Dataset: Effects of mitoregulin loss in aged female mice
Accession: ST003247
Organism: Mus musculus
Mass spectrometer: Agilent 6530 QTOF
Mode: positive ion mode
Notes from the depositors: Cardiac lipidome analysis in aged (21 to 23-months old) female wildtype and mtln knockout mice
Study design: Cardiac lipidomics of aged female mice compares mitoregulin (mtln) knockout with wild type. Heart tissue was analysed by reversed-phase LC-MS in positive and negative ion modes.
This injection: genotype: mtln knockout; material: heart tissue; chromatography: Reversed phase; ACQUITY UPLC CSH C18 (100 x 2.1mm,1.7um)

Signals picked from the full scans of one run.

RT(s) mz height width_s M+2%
699 853.685 2.3e3 9 -
699 217.195 2.2e3 6 -
699 251.129 1.7e3 7 -
700 868.718 2.6e4 8 21
700 894.734 1.3e4 11 -
700 1612.229 9.1e3 9 72
700 713.552 8.2e3 6 17
700 645.488 7.3e3 6 -
700 854.696 6.2e3 10 24
700 603.442 5.8e3 6 -
700 467.316 5.5e3 7 20
700 535.379 5.4e3 7 26
700 523.379 5.2e3 7 16
700 591.441 5.1e3 7 -
700 577.426 4.9e3 7 -
700 777.617 4.7e3 7 25
700 659.504 4.6e3 7 -
700 441.301 4.6e3 6 -
700 237.113 4.3e3 7 -
700 509.363 4.2e3 6 -
700 801.639 4.1e3 10 28
700 109.101 3.8e3 7 -
700 399.253 3.7e3 9 -
700 259.242 3.1e3 7 -
700 599.556 3.1e3 6 -
700 763.605 3.0e3 6 -
700 373.238 2.9e3 8 -
700 387.254 2.7e3 7 -
700 826.672 2.7e3 10 44
700 388.257 2.5e3 8 -
700 507.348 2.4e3 6 -
700 575.409 2.2e3 7 -
700 739.566 2.0e3 6 -
700 245.226 1.9e3 7 -
700 1596.255 1.9e3 8 77
700 395.367 1.8e3 6 -
700 251.127 1.7e3 5 -
700 123.117 1.7e3 6 -
700 313.290 1.7e3 7 -
700 299.273 1.6e3 6 -
700 455.316 5.6e3 6 -
700 269.228 3.4e3 8 -
700 671.505 3.2e3 6 28
700 885.599 3.1e3 8 33
700 177.164 3.0e3 7 -
700 792.557 2.9e3 11 -
700 205.194 2.8e3 7 -
700 135.118 2.7e3 9 -
700 163.147 2.7e3 6 -
700 341.321 2.6e3 8 -
700 263.129 2.5e3 7 -
700 273.259 2.3e3 7 -
700 699.537 2.1e3 6 -
700 203.179 2.1e3 7 -
700 231.211 2.1e3 7 -
700 409.383 1.8e3 7 -
700 788.655 1.8e3 6 -
700 477.446 1.7e3 7 -
702 664.660 3.2e3 7 -
702 808.586 2.4e3 11 -
703 1589.016 3.1e3 6 63
704 1154.778 9.0e3 6 37
705 1224.855 7.0e3 6 39
705 1238.871 4.5e3 6 36
708 331.161 7.9e3 9 -
708 211.194 3.3e3 11 -
708 305.158 2.3e3 11 -
708 808.598 2.8e3 7 -
709 225.209 6.8e3 11 -
709 239.224 4.7e3 11 35
709 945.699 2.4e3 5 -
712 1488.987 7.3e3 7 -
712 1464.988 5.8e3 10 42
712 1539.001 3.8e3 11 -
712 1471.958 1.9e3 9 -
713 990.755 2.5e3 6 -
713 1040.770 1.7e3 6 42
714 864.711 4.0e3 10 -
714 914.733 2.8e3 9 -
714 786.603 2.6e3 10 -
714 783.573 1.7e3 9 -
715 806.570 1.2e4 9 27
715 1541.950 6.0e3 6 52
715 810.600 5.9e3 9 -
715 548.503 4.5e3 74 -
715 391.284 4.2e3 77 -
715 722.647 4.2e3 11 19
715 788.666 3.2e3 7 -
715 369.352 2.4e3 7 -
715 502.321 1.7e3 11 -
715 1542.448 1.7e3 7 -
715 1503.985 3.4e3 7 49
715 760.587 2.9e3 9 -
715 1563.953 2.6e3 8 -
715 758.571 2.2e3 9 -
715 635.540 1.9e3 8 -
715 766.577 1.8e3 70 -
715 1535.934 1.7e3 6 62
715 830.568 1.7e3 14 -
716 892.721 8.2e3 7 -
716 792.563 3.1e3 9 -
717 940.742 4.2e3 14 -
717 838.690 1.7e3 10 -
718 760.763 2.6e3 6 -
718 849.617 1.6e3 7 -
719 709.658 7.9e3 7 15
719 754.650 3.8e3 7 24
719 833.624 2.8e3 6 -
722 1541.022 2.2e4 8 51
722 1565.016 9.7e3 10 51
722 971.712 8.6e3 7 26
722 987.685 4.7e3 6 35
722 845.666 2.7e3 10 28
722 1050.848 2.5e3 7 -
723 966.756 2.5e4 6 -
723 1036.833 5.1e3 6 30
723 1523.992 4.0e3 10 60
723 1545.978 3.1e3 8 100
723 1414.974 2.3e3 9 52
723 993.771 1.7e3 6 -
725 1016.772 2.9e3 7 -
725 1042.789 2.4e3 7 42
725 168.119 1.7e3 109 -
726 871.685 3.3e3 8 -
726 937.673 1.8e3 12 -
727 1491.004 1.5e4 10 -
727 921.699 5.0e3 6 -
727 922.703 3.2e3 6 -
727 867.605 2.2e3 6 -
727 903.664 2.6e4 6 28
727 898.707 3.7e3 6 -
727 1446.948 2.0e3 9 33
727 869.677 1.6e3 4 -
728 1440.989 1.9e4 8 43
728 864.711 5.5e3 8 -
728 910.770 4.6e3 11 37
728 1423.962 3.7e3 8 43
729 916.740 1.9e4 8 -
729 940.741 4.2e3 7 -
730 840.707 7.0e3 34 -
730 890.727 6.9e3 11 -
730 986.819 3.4e3 10 -
730 738.663 2.1e3 11 -
730 1445.946 2.0e3 9 -
731 1000.835 2.0e3 9 -
731 788.625 1.9e3 15 -
732 1494.953 6.8e3 6 36
732 764.671 6.6e3 8 20
732 1487.934 2.8e3 6 52
732 834.744 2.4e3 10 -
732 962.817 7.8e3 17 -
732 1455.985 4.9e3 7 44
732 599.504 4.0e3 7 -
732 976.833 3.5e3 21 -
732 809.653 2.8e3 4 -
732 792.562 2.6e3 24 -
732 356.351 2.4e3 85 -
733 1012.833 1.6e4 9 30
733 1026.847 6.9e3 9 41
733 808.640 4.4e3 4 -
733 1494.444 1.8e3 8 -
734 781.649 4.7e3 6 -
734 860.766 2.7e3 14 -
734 988.802 2.5e3 4 -
734 826.689 2.1e3 6 -
735 790.692 9.4e3 11 22
735 1002.811 2.1e3 5 47
735 901.686 1.8e3 6 -
735 896.745 1.7e3 16 -
735 947.713 8.2e3 10 24
735 980.778 1.7e3 8 51
737 1062.848 1.1e4 6 38
737 997.729 9.0e3 6 -
737 1076.863 5.0e3 6 44
737 1013.700 3.8e3 6 39
737 756.687 2.0e3 4 -
737 904.735 1.7e3 12 -
737 888.754 1.6e3 4 -
737 914.776 2.2e3 6 -
738 1020.798 3.2e3 10 -
738 754.652 3.1e3 9 -
739 866.724 1.6e4 11 -
739 1497.979 8.0e3 8 -
739 950.812 2.8e3 9 -
739 808.583 2.1e3 7 -
739 501.408 1.8e3 65 -
740 1499.993 2.5e4 7 40
740 1475.993 1.3e4 8 44
740 1044.804 2.5e3 6 -
740 782.573 2.2e3 8 -
740 816.709 2.7e4 8 17
740 1521.980 1.4e4 7 45
740 1018.787 6.4e3 8 -
740 900.799 3.4e3 9 -
740 937.802 2.7e3 20 -
740 872.716 1.7e3 4 -
740 1505.998 1.7e3 6 -
741 886.784 6.7e3 9 31
741 890.748 3.4e3 10 -
741 549.507 1.9e3 52 -
742 187.060 2.0e3 61 -
742 1455.005 1.7e3 7 -
742 948.741 2.9e3 6 -
742 922.743 1.7e3 4 -
743 1543.034 1.2e4 9 56
743 821.664 5.0e3 9 23
743 1526.005 2.8e3 8 55
744 837.633 2.6e3 10 29
745 1547.990 1.6e3 10 -
745 845.691 2.2e3 5 -
745 930.759 1.9e3 15 -
745 922.760 1.7e3 4 -
746 303.129 1.1e4 17 -
746 949.727 1.1e4 9 -
746 211.193 3.2e3 21 -
746 915.703 2.1e3 7 -
747 947.769 5.1e3 3 -
747 965.701 5.0e3 10 -
747 863.657 4.5e3 11 -
747 939.686 1.9e4 7 28
747 988.834 1.9e4 18 -
747 1002.849 1.3e4 9 -
747 847.680 1.0e4 11 21
748 317.145 1.5e4 14 -
748 912.799 7.8e3 17 -
748 478.389 2.8e3 63 -
749 926.809 5.3e3 15 24
749 241.221 1.6e3 22 -
750 973.728 2.3e4 8 27
750 999.744 1.3e4 6 -
750 989.702 9.4e3 7 35
750 1015.717 5.6e3 7 38
750 1052.865 4.9e3 9 -
750 1078.879 3.4e3 6 32
751 885.675 1.1e4 6 -
751 1038.849 7.6e3 9 34
751 1064.864 4.8e3 7 35
751 901.653 4.6e3 4 38
751 1001.770 3.5e3 5 -
752 889.670 1.1e4 6 26
752 947.725 8.6e3 4 -
752 898.706 8.5e3 4 -
752 913.672 5.1e3 6 -
752 963.686 3.2e3 6 -
752 908.751 1.9e3 6 -
753 938.818 2.4e4 8 23
753 952.831 1.4e4 9 23
753 963.818 7.2e3 13 -
753 1012.833 3.9e3 7 -
753 706.650 2.9e3 6 27
753 765.094 2.6e3 6 -
753 1044.808 2.0e3 6 59
753 914.798 1.9e3 20 -
753 1024.829 1.6e3 9 -
754 843.728 1.6e4 17 -
754 1443.005 1.2e4 9 44
754 1425.978 2.9e3 8 41
755 623.003 5.6e3 6 -
755 1244.994 2.8e3 6 36
755 240.152 1.9e3 64 -
756 1473.981 2.4e4 7 48
756 976.831 1.1e4 8 -
757 915.685 2.4e4 6 29
757 922.781 1.5e4 9 -
757 1458.000 2.6e3 8 52
757 830.724 2.6e3 14 -
758 1020.804 6.0e3 8 39
758 715.705 1.7e3 5 -
759 962.816 1.5e4 11 -
759 961.819 1.3e4 6 -
759 906.753 3.2e3 9 -
759 715.711 1.7e3 6 -
759 932.771 8.9e3 6 35
759 481.414 6.1e3 6 -
760 936.784 1.0e4 6 -
760 1200.893 3.7e3 6 38
761 908.750 1.3e4 4 -
761 197.081 8.6e3 6 -
761 1000.831 5.6e3 6 -
761 907.745 4.5e3 6 -
761 1480.007 3.8e3 7 -
761 1499.993 3.8e3 8 -
762 887.679 1.5e4 8 -
762 1478.010 8.0e3 6 -
762 903.657 3.7e3 4 -
762 1027.851 3.0e3 6 -
762 1226.908 2.5e3 4 -
762 986.812 1.8e3 10 -
764 1519.024 1.2e4 7 57
764 766.689 4.8e3 8 -
764 1503.001 2.9e3 12 35
764 956.761 2.8e3 3 -
764 835.596 2.1e3 3 -
764 921.996 4.5e3 3 -
764 836.762 1.7e3 9 -
764 983.783 1.6e3 8 -
765 922.767 1.9e4 3 -
766 973.746 1.8e4 6 -
766 1038.847 6.3e3 6 -
766 856.734 4.4e3 9 -
766 990.702 4.4e3 6 -
767 972.790 2.3e4 9 -
767 974.736 1.2e4 6 -
767 1053.868 3.7e3 4 -
767 1065.866 3.4e3 7 -
767 1545.048 2.8e3 11 -
767 982.791 2.2e3 9 -
767 999.747 1.3e4 6 42
767 768.667 9.3e3 7 19
767 1040.861 9.1e3 9 -
767 1054.878 6.5e3 5 -
767 764.572 6.2e3 18 -
767 915.682 5.9e3 16 -
767 1015.716 5.2e3 6 57
767 680.478 2.8e3 43 -
768 975.742 2.3e4 4 25
768 991.717 9.3e3 5 -
768 874.698 4.0e3 9 -
768 953.826 3.9e3 4 -
768 813.646 2.5e3 9 28
769 792.708 2.0e4 9 17
769 862.784 6.5e3 7 -
769 876.798 4.2e3 7 26
769 890.674 1.7e3 6 -
769 303.128 1.1e4 19 -
769 331.160 7.5e3 16 -
769 797.663 5.6e3 6 19
769 211.192 3.3e3 14 -
769 318.147 2.3e3 18 -
770 823.677 1.4e4 6 18
770 261.131 5.8e3 23 -
770 217.104 4.7e3 37 -
770 839.653 4.2e3 6 31
772 648.454 3.2e3 6 -
772 888.796 1.8e4 9 19
772 902.812 1.1e4 7 21
772 906.752 8.8e3 9 -
772 305.156 2.0e3 14 -
773 967.709 2.5e4 6 -
773 941.696 2.3e4 10 29
774 935.769 2.2e3 11 -
774 988.821 2.0e3 6 -
774 932.766 1.5e4 8 -
774 1002.837 9.4e3 6 -
774 478.387 2.8e3 47 -
774 937.729 2.4e3 7 -
774 222.110 2.0e3 6 -
774 121.051 1.8e3 178 -
775 943.706 7.1e3 11 -
775 977.819 4.8e3 5 -
775 886.756 1.7e3 4 -
776 865.665 9.7e3 9 26
777 980.846 2.9e3 6 -
779 1454.005 1.3e4 9 41
779 1445.014 8.4e3 8 41
779 1014.844 8.1e3 6 -
779 1001.759 6.2e3 6 -
779 912.780 3.9e3 11 -
779 1477.999 3.3e3 8 -
779 856.738 3.2e3 6 -
779 959.781 2.8e3 9 -
779 680.483 2.6e3 8 -
779 240.154 1.9e3 5 -
779 891.683 2.1e4 7 26
779 770.705 1.8e4 6 20
779 975.750 1.6e4 6 -
779 1040.859 1.1e4 6 -
779 784.720 7.9e3 6 21
779 1054.878 7.5e3 9 65
779 991.716 5.9e3 6 56
779 958.795 4.1e3 10 -
779 1066.875 4.0e3 7 36
779 705.584 3.7e3 7 -
779 1080.891 3.1e3 7 31
779 683.595 3.0e3 7 18
779 835.600 1.9e3 33 -
779 1427.989 1.9e3 9 41
779 960.762 1.7e3 6 -
779 1026.844 1.7e3 8 -
780 1475.987 5.7e3 8 -
780 196.130 1.7e3 9 -
781 1023.818 2.9e3 22 41
782 283.175 5.0e3 324 -
783 938.805 1.2e4 9 -
783 880.729 3.5e3 9 -
783 883.755 2.2e3 4 -
784 964.827 1.9e4 15 -
784 1497.042 1.2e4 9 44
784 1480.015 2.9e3 11 -
784 356.347 1.9e3 10 -
784 959.676 1.7e3 6 -
784 239.149 1.4e4 311 -
784 885.748 4.7e3 9 -
784 778.604 4.4e3 9 -
784 937.791 4.3e3 9 -
784 1064.792 2.9e3 8 -
784 1503.013 1.7e3 8 -
785 984.856 4.8e3 7 -
785 256.175 4.2e3 250 -
785 911.777 2.6e3 10 -
